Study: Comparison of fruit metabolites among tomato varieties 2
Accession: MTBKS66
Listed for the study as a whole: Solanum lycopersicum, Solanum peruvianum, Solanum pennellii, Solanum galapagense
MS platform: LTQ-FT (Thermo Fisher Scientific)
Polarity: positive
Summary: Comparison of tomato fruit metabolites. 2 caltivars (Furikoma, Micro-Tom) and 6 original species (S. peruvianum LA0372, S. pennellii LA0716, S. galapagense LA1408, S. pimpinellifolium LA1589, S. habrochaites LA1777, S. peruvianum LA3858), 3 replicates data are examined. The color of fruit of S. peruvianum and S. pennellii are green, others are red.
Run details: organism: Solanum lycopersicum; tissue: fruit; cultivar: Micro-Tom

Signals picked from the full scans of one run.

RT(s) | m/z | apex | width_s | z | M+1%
2778 | 428.339 | 2.8e4 | 20 | 1 | 30
2778 | 308.001 | 2.4e4 | 22 | - | -
2778 | 378.019 | 1.0e4 | 30 | - | -
2780 | 758.588 | 3.2e4 | 117 | - | -
2780 | 419.278 | 2.6e4 | 14 | - | -
2780 | 435.253 | 2.3e4 | 16 | - | -
2780 | 381.037 | 2.2e4 | 14 | - | -
2780 | 397.296 | 1.8e4 | 14 | - | -
2780 | 414.317 | 1.5e4 | 12 | - | -
2780 | 810.439 | 9.7e3 | 53 | - | -
2780 | 761.562 | 8.0e3 | 12 | - | -
2781 | 541.618 | 1.1e4 | 29 | - | -
2781 | 414.328 | 5.8e3 | 12 | - | -
2783 | 370.296 | 2.3e4 | 6 | - | -
2783 | 236.177 | 5.1e3 | 6 | - | -
2784 | 1120.741 | 8.0e3 | 17 | - | -
2786 | 541.284 | 2.7e4 | 47 | - | -
2789 | 370.296 | 2.4e4 | 9 | - | -
2789 | 786.628 | 9.7e3 | 28 | - | -
2789 | 1103.712 | 8.0e3 | 22 | - | -
2790 | 758.555 | 6.0e4 | 61 | - | -
2790 | 379.035 | 1.4e4 | 17 | - | -
2790 | 756.540 | 1.3e4 | 23 | - | -
2790 | 759.592 | 1.2e4 | 25 | - | -
2790 | 810.940 | 9.9e3 | 9 | - | -
2790 | 1101.658 | 7.0e3 | 23 | - | -
2790 | 376.021 | 5.1e3 | 8 | - | -
2792 | 378.040 | 4.6e4 | 20 | - | -
2795 | 811.903 | 6.2e3 | 14 | - | -
2796 | 470.359 | 9.4e3 | 20 | - | -
2798 | 249.207 | 1.5e4 | 44 | - | -
2801 | 1368.876 | 1.0e4 | 29 | - | -
2803 | 266.233 | 2.0e4 | 77 | - | -
2803 | 788.550 | 1.7e4 | 68 | - | -
2803 | 810.384 | 9.4e3 | 12 | - | -
2804 | 308.001 | 2.4e4 | 29 | - | -
2804 | 760.560 | 2.3e4 | 29 | - | -
2804 | 1367.855 | 1.6e4 | 48 | - | -
2804 | 1141.675 | 1.2e4 | 17 | - | -
2804 | 741.499 | 1.1e4 | 15 | - | -
